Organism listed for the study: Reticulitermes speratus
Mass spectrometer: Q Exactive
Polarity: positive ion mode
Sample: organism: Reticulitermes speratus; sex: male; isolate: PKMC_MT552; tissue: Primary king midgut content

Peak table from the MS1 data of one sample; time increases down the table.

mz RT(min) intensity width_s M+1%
525.180 6.64 3.6e4 9 -
304.234 6.64 2.3e4 36 -
340.906 6.64 2.3e4 25 -
321.206 6.67 2.1e4 196 -
294.243 6.74 4.7e4 8 -
272.997 6.74 3.3e4 240 -
332.279 6.78 3.0e4 17 -
555.354 6.78 2.1e4 37 -
435.920 6.81 3.3e4 87 -
873.547 6.81 2.2e4 17 -
353.881 6.81 2.0e4 41 -
297.242 6.81 2.0e4 65 -
325.921 6.84 4.5e4 56 -
485.834 6.84 4.2e4 23 -
290.993 6.84 2.4e4 192 -
828.517 6.84 2.1e4 43 -
304.266 6.88 4.2e4 79 -
410.938 6.92 2.2e4 34 -
274.274 6.95 4.1e4 19 -
313.143 6.95 2.9e4 17 -
483.792 6.98 2.4e4 42 -
226.159 6.98 2.0e4 111 -
374.865 7.02 3.2e4 117 -
404.888 7.02 2.2e4 66 -
354.932 7.02 2.0e4 44 -
304.302 7.02 2.0e4 48 -
320.944 7.06 2.2e4 96 -
320.207 7.12 2.4e4 180 -
280.263 7.19 3.0e4 13 -
342.967 7.19 2.7e4 31 -
345.848 7.19 2.1e4 66 -
296.258 7.23 9.5e4 10 19
336.008 7.23 8.0e4 494 -
267.172 7.23 3.6e4 8 -
289.216 7.23 2.7e4 15 -
446.121 7.23 2.1e4 68 -
301.141 7.25 6.7e4 10 -
317.115 7.25 4.7e4 8 -
276.217 7.29 4.3e4 119 -
308.013 7.29 3.8e4 138 29
401.764 7.32 2.3e4 63 -
311.946 7.45 2.3e4 29 -
386.209 7.51 4.0e4 10 -
317.115 7.54 4.9e4 10 -
342.904 7.54 2.3e4 61 -
230.890 7.58 2.5e4 19 -
828.517 7.58 2.1e4 33 -
460.875 7.61 2.2e4 37 -
266.938 7.64 2.6e4 27 -
316.002 7.64 2.1e4 62 -
320.256 7.74 3.4e4 11 -
316.939 7.77 2.1e4 69 -
284.936 7.80 2.7e4 41 -
354.240 7.82 4.4e4 21 -
350.289 7.82 3.4e4 19 -
304.304 7.82 2.1e4 39 -
437.374 7.87 7.5e4 8 -
379.750 7.87 2.6e4 37 -
332.279 7.87 2.3e4 88 -
332.258 8.03 8.1e4 10 -
784.491 8.03 2.2e4 111 -
322.029 8.06 2.3e4 22 -
346.939 8.13 3.5e4 10 -
279.232 8.13 2.9e4 21 -
399.251 8.13 2.4e4 10 -
335.222 8.16 2.0e4 101 -
446.120 8.22 2.3e4 59 -
341.905 8.26 2.5e4 17 -
273.094 8.29 3.7e4 259 -
320.944 8.29 2.0e4 64 -
796.543 8.35 5.1e4 9 50
334.912 8.35 2.0e4 22 -
512.331 8.38 3.3e4 90 -
336.955 8.38 2.2e4 68 -
752.516 8.42 8.0e4 10 -
401.262 8.42 5.4e4 16 -
280.263 8.42 3.7e4 12 -
357.236 8.45 3.8e4 20 -
499.205 8.45 2.6e4 160 -
487.836 8.45 2.5e4 40 -
458.789 8.45 2.1e4 15 -
313.143 8.48 2.6e4 41 -
284.936 8.52 2.6e4 79 -
336.909 8.56 4.9e4 451 -
315.141 8.56 2.5e4 131 -
296.258 8.60 6.1e4 14 26
397.331 8.60 4.0e4 21 -
342.967 8.60 2.2e4 79 -
533.341 8.72 5.9e4 51 -
318.908 8.72 3.6e4 36 -
355.284 8.72 3.6e4 182 -
293.986 8.72 2.0e4 111 -
309.164 8.75 2.1e4 106 -
403.233 8.79 2.1e4 118 -
332.331 8.86 4.3e4 15 -
304.266 8.86 3.7e4 29 -
446.121 8.86 2.3e4 108 -
295.227 8.89 2.4e4 70 -
386.254 8.89 2.3e4 59 -
416.268 8.97 4.4e4 9 -
312.253 8.97 4.3e4 11 -
565.362 8.97 2.5e4 45 -
274.018 8.97 2.3e4 58 -
226.159 8.97 2.2e4 26 -
316.987 8.97 2.2e4 102 -
331.963 8.97 2.2e4 14 -
303.217 8.97 2.1e4 202 -
356.279 9.01 7.7e4 10 -
297.082 9.01 3.0e4 21 -
389.112 9.04 5.7e4 10 -
266.938 9.04 2.9e4 37 -
364.986 9.04 2.1e4 182 -
322.274 9.07 8.0e4 50 29
367.968 9.10 3.4e4 51 -
291.232 9.13 2.5e4 13 -
414.270 9.13 2.5e4 54 -
287.237 9.16 4.1e4 52 -
304.266 9.16 3.8e4 27 -
460.293 9.19 5.5e4 9 -
369.125 9.19 2.7e4 31 -
298.274 9.19 2.4e4 19 -
794.324 9.19 2.2e4 29 -
520.333 9.25 3.9e4 114 -
696.438 9.35 3.5e4 98 -
309.164 9.35 2.2e4 113 -
304.234 9.42 2.5e4 17 -
653.415 9.42 2.2e4 98 -
676.298 9.46 2.6e4 69 -
403.819 9.46 2.2e4 76 -
329.211 9.49 2.7e4 8 -
295.227 9.49 2.5e4 26 -
372.882 9.49 2.1e4 20 -
265.216 9.49 2.0e4 43 -
304.266 9.52 3.9e4 9 -
332.037 9.52 3.1e4 100 -
341.905 9.61 2.6e4 22 -
286.927 9.64 3.0e4 44 -
555.354 9.64 2.9e4 33 -
784.490 9.64 2.4e4 36 -
309.948 9.71 2.6e4 55 -
332.280 9.80 2.7e4 32 -
298.274 9.86 7.2e4 11 -
372.347 9.89 5.5e4 8 -
477.223 9.89 3.4e4 51 -
342.264 9.89 2.1e4 95 -
287.074 9.96 6.0e4 302 -
327.953 9.96 2.3e4 141 46
441.189 9.99 3.9e4 8 -
273.221 9.99 2.9e4 12 -
400.811 9.99 2.3e4 27 -
302.233 9.99 2.2e4 14 -
387.952 9.99 2.1e4 99 -
425.215 10.02 6.5e4 10 -
304.266 10.02 4.2e4 24 -
291.232 10.02 4.1e4 21 -
328.321 10.06 2.3e4 77 -
358.876 10.06 2.2e4 81 -
512.331 10.10 2.5e4 17 -
374.829 10.13 2.6e4 25 -
354.932 10.13 2.4e4 173 -
417.847 10.16 3.6e4 21 -
402.822 10.16 2.6e4 89 -
435.920 10.16 2.5e4 76 -
375.898 10.16 2.2e4 30 -
456.275 10.24 7.1e4 9 -
458.162 10.24 4.0e4 151 -
246.170 10.24 2.4e4 70 -
450.826 10.24 2.4e4 45 -
290.947 10.24 2.2e4 56 -
473.301 10.28 5.1e4 11 -
320.256 10.28 4.0e4 9 -
263.237 10.28 3.3e4 16 -
336.230 10.28 2.7e4 9 -
353.834 10.28 2.1e4 30 -
226.159 10.31 2.3e4 90 -
247.086 10.31 2.3e4 153 -
285.969 10.31 2.2e4 11 -
274.939 10.34 5.0e4 402 -
434.853 10.34 2.7e4 32 -
426.358 10.37 7.2e4 9 -
335.222 10.37 2.4e4 76 -
585.295 10.37 2.1e4 50 -
794.324 10.41 2.5e4 16 -
346.984 10.41 2.2e4 33 -
573.900 10.43 2.6e4 9 -
687.202 10.46 2.8e4 474 -
297.082 10.46 2.1e4 142 -
292.028 10.46 2.1e4 16 -
414.270 10.49 2.3e4 56 -
401.764 10.53 2.2e4 22 -
828.516 10.57 2.7e4 74 -
499.205 10.57 2.2e4 55 -
224.152 10.57 2.0e4 148 -
416.889 10.67 2.1e4 16 -
302.914 10.67 2.0e4 149 -
426.358 10.70 5.1e4 15 -
326.378 10.70 2.8e4 9 -
746.564 10.75 2.5e4 32 -
512.331 10.75 2.2e4 30 -
228.056 10.75 2.1e4 161 -
